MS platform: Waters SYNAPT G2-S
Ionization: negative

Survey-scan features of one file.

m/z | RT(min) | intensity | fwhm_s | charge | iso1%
448.819 | 11.18 | 2.3e2 | 35 | - | -
206.990 | 11.18 | 1.7e2 | 36 | - | -
266.933 | 11.24 | 2.7e2 | 84 | - | -
128.036 | 11.24 | 2.6e2 | 68 | - | -
392.944 | 11.24 | 2.3e2 | 35 | - | -
308.982 | 11.24 | 2.2e2 | 92 | - | -
360.974 | 11.24 | 2.1e2 | 59 | - | -
802.734 | 11.24 | 1.7e2 | 40 | - | -
512.923 | 11.24 | 1.3e2 | 16 | - | -
236.960 | 11.32 | 2.4e2 | 25 | - | -
145.930 | 11.32 | 1.6e2 | 25 | - | -
157.012 | 11.37 | 7.1e2 | 40 | - | -
138.019 | 11.37 | 4.9e2 | 36 | - | -
668.766 | 11.37 | 4.3e2 | 105 | - | -
294.182 | 11.37 | 3.2e2 | 112 | - | -
466.940 | 11.37 | 3.0e2 | 72 | - | -
798.803 | 11.37 | 2.7e2 | 84 | - | -
265.904 | 11.37 | 2.7e2 | 79 | - | -
140.981 | 11.37 | 1.6e2 | 36 | - | -
489.276 | 11.43 | 2.4e2 | 44 | - | -
426.833 | 11.43 | 2.1e2 | 33 | - | -
225.956 | 11.43 | 1.9e2 | 36 | - | -
225.000 | 11.43 | 1.8e2 | 28 | - | -
721.777 | 11.43 | 1.6e2 | 40 | - | -
432.847 | 11.51 | 2.7e2 | 53 | - | -
501.851 | 11.51 | 2.2e2 | 36 | - | -
782.737 | 11.51 | 2.1e2 | 109 | - | -
286.976 | 11.51 | 2.0e2 | 64 | - | -
321.210 | 11.57 | 3.8e2 | 48 | - | -
181.976 | 11.57 | 2.6e2 | 125 | - | -
165.041 | 11.57 | 1.3e2 | 40 | - | -
758.813 | 11.65 | 3.9e2 | 40 | - | -
684.739 | 11.65 | 3.5e2 | 61 | - | -
732.819 | 11.65 | 1.2e2 | 25 | - | -
848.723 | 11.70 | 4.8e2 | 40 | - | -
600.774 | 11.70 | 3.2e2 | 81 | - | -
225.053 | 11.70 | 2.2e2 | 31 | - | -
770.704 | 11.70 | 1.7e2 | 43 | - | -
195.064 | 11.70 | 1.6e2 | 31 | - | -
644.764 | 11.78 | 3.5e2 | 64 | - | -
844.751 | 11.78 | 3.4e2 | 33 | - | -
612.811 | 11.78 | 3.1e2 | 41 | - | -
737.757 | 11.78 | 2.7e2 | 28 | - | -
408.851 | 11.78 | 2.3e2 | 71 | - | -
173.083 | 11.78 | 1.3e2 | 28 | - | -
254.905 | 11.84 | 5.5e2 | 160 | - | -
678.804 | 11.84 | 5.2e2 | 33 | - | -
752.734 | 11.84 | 2.8e2 | 56 | - | -
820.727 | 11.84 | 2.3e2 | 36 | - | -
836.767 | 11.84 | 2.0e2 | 23 | - | -
151.013 | 11.84 | 2.0e2 | 28 | - | -
706.806 | 11.90 | 5.1e2 | 132 | - | -
842.778 | 11.90 | 4.6e2 | 44 | - | -
654.786 | 11.90 | 4.0e2 | 53 | - | -
806.745 | 11.90 | 3.5e2 | 31 | - | -
560.801 | 11.90 | 2.9e2 | 61 | - | -
726.721 | 11.90 | 2.8e2 | 76 | - | -
828.775 | 11.90 | 2.2e2 | 48 | - | -
244.975 | 11.98 | 3.3e2 | 59 | - | -
132.900 | 11.98 | 3.3e2 | 56 | - | -
448.828 | 11.98 | 2.8e2 | 53 | - | -
730.816 | 11.98 | 2.6e2 | 16 | - | -
805.745 | 11.98 | 2.2e2 | 31 | - | -
605.873 | 11.98 | 2.0e2 | 23 | - | -
621.843 | 11.98 | 1.8e2 | 33 | - | -
748.780 | 12.03 | 2.7e2 | 28 | - | -
340.863 | 12.03 | 2.3e2 | 89 | - | -
239.065 | 12.03 | 1.9e2 | 31 | - | -
741.847 | 12.03 | 1.7e2 | 41 | - | -
118.926 | 12.03 | 1.6e2 | 33 | - | -
271.066 | 12.03 | 1.4e2 | 33 | - | -
196.024 | 12.11 | 4.4e2 | 77 | - | -
338.866 | 12.11 | 3.4e2 | 104 | - | -
544.833 | 12.11 | 2.2e2 | 31 | - | -
233.972 | 12.11 | 2.1e2 | 64 | - | -
822.761 | 12.11 | 2.0e2 | 20 | - | -
798.717 | 12.11 | 1.9e2 | 16 | - | -
512.920 | 12.11 | 1.7e2 | 41 | - | -
584.797 | 12.17 | 7.5e2 | 20 | - | -
200.951 | 12.17 | 3.1e2 | 51 | - | -
574.775 | 12.17 | 2.7e2 | 72 | - | -
213.038 | 12.17 | 2.6e2 | 84 | - | -
724.781 | 12.17 | 2.0e2 | 23 | - | -
292.987 | 12.25 | 4.1e2 | 104 | - | -
256.902 | 12.25 | 3.0e2 | 91 | - | -
728.720 | 12.25 | 2.5e2 | 40 | - | -
834.757 | 12.25 | 1.6e2 | 28 | - | -
233.154 | 12.25 | 1.3e2 | 40 | - | -
544.825 | 12.31 | 4.5e2 | 89 | - | -
470.888 | 12.31 | 3.2e2 | 28 | - | -
237.944 | 12.31 | 3.1e2 | 148 | - | -
265.874 | 12.31 | 2.1e2 | 99 | - | -
410.858 | 12.31 | 1.6e2 | 40 | - | -
738.799 | 12.31 | 1.2e2 | 44 | - | -
392.877 | 12.36 | 3.2e2 | 71 | - | -
796.711 | 12.36 | 2.9e2 | 64 | - | -
450.830 | 12.36 | 1.4e2 | 48 | - | -
722.781 | 12.44 | 4.3e2 | 76 | - | -
808.736 | 12.44 | 2.6e2 | 68 | - | -
482.913 | 12.44 | 2.0e2 | 49 | - | -
798.704 | 12.44 | 1.6e2 | 72 | - | -
834.750 | 12.44 | 1.6e2 | 44 | - | -
807.744 | 12.44 | 1.6e2 | 20 | - | -
664.823 | 12.44 | 1.4e2 | 40 | - | -
840.687 | 12.44 | 1.4e2 | 28 | - | -
323.167 | 12.50 | 4.1e2 | 51 | - | -
271.063 | 12.50 | 2.8e2 | 56 | - | -
768.708 | 12.50 | 2.1e2 | 36 | - | -
764.802 | 12.50 | 2.1e2 | 59 | - | -
816.774 | 12.58 | 3.1e2 | 25 | - | -
849.767 | 12.58 | 2.8e2 | 40 | - | -
747.796 | 12.58 | 2.2e2 | 28 | - | -
712.737 | 12.58 | 2.1e2 | 35 | - | -
490.818 | 12.58 | 2.0e2 | 40 | - | -
822.756 | 12.58 | 1.9e2 | 25 | - | -
528.916 | 12.58 | 1.4e2 | 28 | - | -
297.151 | 12.64 | 3.6e2 | 73 | - | -
460.931 | 12.64 | 2.0e2 | 36 | - | -
683.049 | 12.72 | 3.5e2 | 40 | - | -
754.723 | 12.72 | 3.0e2 | 72 | - | -
197.992 | 12.72 | 2.9e2 | 81 | - | -
463.118 | 12.72 | 2.7e2 | 40 | - | -
353.214 | 12.72 | 2.5e2 | 43 | - | -
810.686 | 12.72 | 2.5e2 | 51 | - | -
417.888 | 12.72 | 2.5e2 | 36 | - | -
376.947 | 12.72 | 2.2e2 | 84 | - | -
824.783 | 12.77 | 2.6e2 | 36 | - | -
326.188 | 12.77 | 2.2e2 | 32 | - | -
615.065 | 12.77 | 2.0e2 | 23 | - | -
782.770 | 12.77 | 1.4e2 | 25 | - | -
425.256 | 12.83 | 5.9e2 | 45 | - | -
135.895 | 12.83 | 4.5e2 | 88 | - | -
307.193 | 12.83 | 3.5e2 | 53 | - | -
121.030 | 12.83 | 3.5e2 | 93 | - | -
353.198 | 12.83 | 2.8e2 | 36 | - | -
114.934 | 12.83 | 2.0e2 | 28 | - | -
796.754 | 12.83 | 1.6e2 | 41 | - | -
380.158 | 12.91 | 8.4e2 | 53 | - | -
209.080 | 12.91 | 3.9e2 | 56 | - | -
250.145 | 12.91 | 3.8e2 | 53 | - | -
196.023 | 12.97 | 4.2e2 | 32 | - | -
491.358 | 12.97 | 3.7e2 | 56 | - | -
182.921 | 12.97 | 2.6e2 | 60 | - | -
377.159 | 12.97 | 2.5e2 | 20 | - | -
179.054 | 12.97 | 2.4e2 | 44 | - | -
395.129 | 13.05 | 4.9e2 | 43 | - | -
187.097 | 13.05 | 3.6e2 | 89 | - | -
341.003 | 13.05 | 2.2e2 | 81 | - | -
308.959 | 13.05 | 1.6e2 | 44 | - | -
272.933 | 13.10 | 4.7e2 | 32 | - | -
239.068 | 13.10 | 3.0e2 | 45 | - | -
263.879 | 13.10 | 2.3e2 | 61 | - | -
322.892 | 13.18 | 7.5e2 | 180 | - | -
515.129 | 13.18 | 5.8e2 | 33 | - | -
265.950 | 13.18 | 5.6e2 | 20 | - | -
516.814 | 13.18 | 5.5e2 | 84 | - | -
710.749 | 13.18 | 5.1e2 | 84 | - | -
474.840 | 13.18 | 5.1e2 | 56 | - | -
599.090 | 13.18 | 4.5e2 | 48 | - | -
751.038 | 13.18 | 3.7e2 | 32 | - | -
501.853 | 13.18 | 3.5e2 | 45 | - | -
129.976 | 13.24 | 9.4e2 | 80 | - | -
778.736 | 13.24 | 8.8e2 | 17 | - | -
621.847 | 13.24 | 7.8e2 | 17 | - | -
128.959 | 13.24 | 5.7e2 | 68 | - | -
406.852 | 13.24 | 5.5e2 | 20 | - | -
558.799 | 13.24 | 5.3e2 | 28 | - | -
822.714 | 13.24 | 4.7e2 | 32 | - | -
642.763 | 13.24 | 4.7e2 | 20 | - | -
752.723 | 13.24 | 4.6e2 | 20 | - | -
125.929 | 13.24 | 4.5e2 | 32 | - | -
333.938 | 13.24 | 4.4e2 | 25 | - | -
350.893 | 13.24 | 4.3e2 | 15 | - | -
738.751 | 13.24 | 4.3e2 | 48 | - | -
826.811 | 13.24 | 4.2e2 | 20 | - | -
583.116 | 13.24 | 4.1e2 | 45 | - | -
180.923 | 13.24 | 3.4e2 | 51 | - | -
667.079 | 13.24 | 3.3e2 | 45 | - | -
726.729 | 13.24 | 3.3e2 | 43 | - | -
197.962 | 13.24 | 2.7e2 | 25 | - | -
644.759 | 13.24 | 2.5e2 | 56 | - | -
670.764 | 13.24 | 2.4e2 | 33 | - | -
806.738 | 13.30 | 9.5e2 | 33 | - | -
832.746 | 13.30 | 9.4e2 | 20 | - | -
848.724 | 13.30 | 9.2e2 | 17 | - | -
333.924 | 13.30 | 7.1e2 | 12 | - | -
848.767 | 13.30 | 7.1e2 | 17 | - | -
401.912 | 13.30 | 6.6e2 | 20 | - | -
696.774 | 13.30 | 6.4e2 | 17 | - | -
364.869 | 13.30 | 6.0e2 | 124 | - | -
654.790 | 13.30 | 5.7e2 | 33 | - | -
668.763 | 13.30 | 5.3e2 | 84 | - | -
528.851 | 13.30 | 5.0e2 | 15 | - | -
712.747 | 13.30 | 4.9e2 | 36 | - | -
266.932 | 13.30 | 4.5e2 | 89 | - | -
628.787 | 13.30 | 4.3e2 | 48 | - | -
838.743 | 13.30 | 3.3e2 | 33 | - | -
518.820 | 13.30 | 2.6e2 | 20 | - | -
408.851 | 13.30 | 2.1e2 | 88 | - | -
274.884 | 13.38 | 6.1e2 | 32 | - | -
